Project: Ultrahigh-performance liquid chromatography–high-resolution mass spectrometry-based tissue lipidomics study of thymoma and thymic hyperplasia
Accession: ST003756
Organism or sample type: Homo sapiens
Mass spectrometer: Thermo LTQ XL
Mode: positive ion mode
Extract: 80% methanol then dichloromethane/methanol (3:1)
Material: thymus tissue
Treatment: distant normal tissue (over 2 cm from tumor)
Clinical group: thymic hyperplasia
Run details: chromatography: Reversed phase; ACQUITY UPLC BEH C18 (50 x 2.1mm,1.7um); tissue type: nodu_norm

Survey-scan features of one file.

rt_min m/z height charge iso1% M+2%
5.28 102.127 6.7e5 - - -
5.28 780.554 6.1e4 1 36 10
5.33 369.352 1.1e5 1 19 -
5.35 689.559 7.2e4 1 27 7
5.40 466.535 1.6e6 1 35 3
5.47 174.160 9.8e4 - - -
5.49 782.572 6.1e5 1 41 5
5.52 102.127 6.3e5 - - -
5.52 756.556 2.0e5 1 29 6
5.55 540.535 8.6e5 1 35 3
5.57 410.436 7.2e4 1 16 -
5.61 118.086 9.4e4 - - -
5.66 536.166 2.3e5 1 37 14
5.68 102.127 6.7e5 1 7 -
5.68 177.034 1.3e5 - - -
5.71 174.160 1.0e5 - - -
5.71 170.066 4.9e4 - - -
5.76 102.127 6.1e5 - - -
5.78 430.381 8.4e5 1 25 2
5.78 445.368 4.4e5 1 27 -
5.78 429.375 3.8e5 - - -
5.80 102.127 6.7e5 - - -
5.80 132.102 8.0e4 - - -
5.81 177.034 1.2e5 - - -
5.81 544.457 5.9e4 1 19 3
5.83 102.127 6.2e5 - - -
5.83 121.122 1.8e5 - - -
5.83 572.488 6.0e4 1 26 3
5.88 480.550 7.1e4 1 23 3
5.90 806.572 3.9e5 1 39 6
6.02 102.127 6.5e5 - - -
6.04 132.102 7.4e4 - - -
6.08 121.122 1.6e5 - - -
6.08 138.055 6.2e4 - - -
6.11 102.127 6.5e5 - - -
6.11 121.122 1.6e5 - - -
6.13 132.102 7.0e4 - - -
6.15 703.577 1.7e6 1 44 8
6.18 177.034 1.2e5 - - -
6.18 480.550 1.0e5 1 17 3
6.20 706.539 1.9e5 1 26 4
6.20 118.086 9.5e4 - - -
6.22 536.504 1.0e5 1 19 3
6.25 102.127 6.1e5 - - -
6.34 732.556 3.1e5 1 35 4
6.34 424.452 6.9e4 1 16 -
6.37 782.572 1.5e6 1 48 9
6.37 102.127 6.4e5 - - -
6.41 121.122 1.6e5 - - -
6.44 102.127 6.3e5 - - -
6.44 808.587 2.8e5 1 32 6
6.50 102.127 6.1e5 - - -
6.53 102.127 6.6e5 - - -
6.53 177.034 1.2e5 - - -
6.53 132.102 8.4e4 - - -
6.60 121.122 1.6e5 - - -
6.63 758.544 5.7e4 1 69 14
6.67 758.573 1.0e7 1 47 12
6.68 121.122 1.9e5 - - -
6.76 784.587 1.3e6 1 47 7
6.76 121.122 2.0e5 - - -
6.76 740.524 9.6e4 1 39 8
6.81 102.127 5.9e5 - - -
6.83 118.086 8.7e4 - - -
6.85 102.127 5.8e5 - - -
6.86 177.034 1.2e5 - - -
6.86 705.591 8.0e4 1 34 8
6.95 102.127 5.9e5 - - -
6.95 118.086 9.2e4 - - -
7.02 748.529 1.2e5 1 34 6
7.07 494.566 1.3e6 1 37 4
7.08 877.906 5.9e4 1 49 14
7.10 121.122 1.8e5 - - -
7.12 766.576 2.5e5 1 30 6
7.12 716.524 2.1e5 1 25 5
7.13 102.127 6.0e5 - - -
7.17 118.086 9.5e4 - - -
7.22 102.127 5.9e5 - - -
7.22 121.122 1.8e5 - - -
7.22 742.539 1.1e5 1 30 6
7.29 102.127 6.3e5 - - -
7.32 118.086 9.3e4 - - -
7.34 610.185 6.7e5 1 55 38
7.43 102.127 6.3e5 - - -
7.46 174.160 9.6e4 - - -
7.48 167.013 8.3e4 1 3 -
7.51 742.577 1.5e6 1 47 8
7.56 102.127 6.0e5 - - -
7.60 768.592 2.4e5 1 34 6
7.61 102.127 5.8e5 - - -
7.61 121.122 1.7e5 - - -
7.65 724.530 7.7e5 1 41 6
7.67 772.585 7.7e4 1 34 8
7.72 834.602 1.3e5 1 39 10
7.72 174.160 9.2e4 - - -
7.75 750.545 2.7e5 1 37 5
7.75 118.086 9.1e4 - - -
7.80 680.482 6.2e5 1 41 5
7.82 708.514 1.1e6 1 48 7
7.82 663.454 5.8e4 1 30 10
7.84 121.122 2.0e5 - - -
7.85 102.127 6.2e5 - - -
7.87 744.591 2.7e5 1 30 6
7.92 102.127 6.4e5 - - -
7.94 121.122 1.7e5 - - -
7.94 118.086 9.1e4 - - -
7.95 770.606 1.0e5 1 32 7
8.04 102.127 5.6e5 - - -
8.06 538.520 5.8e5 1 34 3
8.06 583.577 5.5e4 1 31 7
8.09 700.530 2.0e6 1 44 7
8.09 102.127 5.3e5 - - -
8.14 734.572 3.2e6 1 44 10
8.14 731.609 4.8e5 1 34 4
8.21 726.545 4.5e5 1 40 5
8.24 102.127 5.4e5 - - -
8.25 121.122 2.0e5 - - -
8.30 121.122 1.8e5 - - -
8.32 760.588 5.3e6 1 47 12
8.37 810.603 1.5e6 1 49 8
8.40 634.541 1.9e5 1 29 4
8.42 102.127 5.3e5 - - -
8.42 452.482 5.2e4 1 23 -
8.48 102.127 5.9e5 - - -
8.48 121.122 1.9e5 - - -
8.53 174.160 8.9e4 - - -
8.57 177.034 1.1e5 - - -
8.58 102.127 6.1e5 - - -
8.63 102.127 5.7e5 - - -
8.65 121.122 1.7e5 - - -
8.65 537.535 6.2e4 1 29 -
8.65 582.593 5.1e4 1 27 6
8.72 102.127 5.4e5 - - -
8.78 786.604 6.4e6 1 49 13
8.78 121.122 2.0e5 - - -
8.85 177.034 1.1e5 - - -
8.87 718.539 1.6e5 1 25 5
8.93 768.557 6.1e5 1 43 6
8.93 121.122 2.0e5 - - -
8.95 102.127 5.8e5 - - -
8.98 102.127 5.7e5 - - -
9.01 102.127 6.0e5 - - -
9.05 102.127 5.9e5 - - -
9.08 102.127 6.1e5 - - -
9.12 102.127 6.3e5 - - -
9.15 102.127 6.2e5 - - -
9.15 177.034 1.1e5 - - -
9.22 102.127 6.4e5 - - -
9.24 132.102 8.2e4 - - -
9.24 776.559 6.4e4 1 42 8
9.25 718.576 2.0e5 1 27 5
9.30 102.127 5.6e5 - - -
9.34 684.205 4.6e5 1 58 38
9.34 752.558 5.3e4 - - -
9.36 522.597 3.8e5 1 32 3
9.37 167.013 8.5e4 - - -
9.39 744.557 7.2e5 1 40 5
9.39 744.590 3.2e5 1 33 5
9.42 812.618 2.6e5 1 32 7
9.42 121.122 2.0e5 - - -
9.42 177.034 1.1e5 - - -
9.46 118.086 8.9e4 - - -
9.49 102.127 6.3e5 - - -
9.58 102.127 6.2e5 - - -
9.59 121.122 1.8e5 - - -
9.63 102.127 6.3e5 - - -
9.65 102.127 6.4e5 - - -
9.68 102.127 6.7e5 - - -
9.68 177.034 1.1e5 - - -
9.68 720.590 7.0e4 1 32 -
9.72 132.102 7.5e4 - - -
9.82 102.127 6.4e5 - - -
9.84 746.606 9.9e4 1 28 6
9.87 102.127 6.5e5 - - -
9.93 770.607 2.0e5 1 34 4
9.98 102.127 6.6e5 - - -
9.98 174.160 9.4e4 - - -
10.03 121.122 1.8e5 - - -
10.12 752.561 6.5e5 1 45 6
10.12 702.545 3.6e5 1 30 5
10.22 121.122 1.8e5 - - -
10.22 174.160 1.0e5 - - -
10.24 102.127 6.9e5 - - -
10.24 118.086 1.0e5 - - -
10.24 171.149 7.9e4 - - -
10.27 121.122 1.7e5 - - -
10.29 102.127 6.6e5 - - -
10.29 177.034 1.1e5 1 4 -
10.36 638.572 1.4e5 1 25 4
10.38 610.541 3.8e5 1 37 3
10.46 121.122 1.7e5 - - -
10.53 636.557 2.9e5 1 32 -
10.53 664.588 7.5e4 1 31 6
10.57 118.086 8.8e4 - - -
10.66 728.561 1.4e6 1 45 7
10.67 121.122 1.9e5 - - -
10.71 186.044 9.2e4 - - -
10.71 118.086 9.1e4 - - -
10.71 566.550 5.9e4 1 28 4
10.72 762.603 3.0e5 - - -
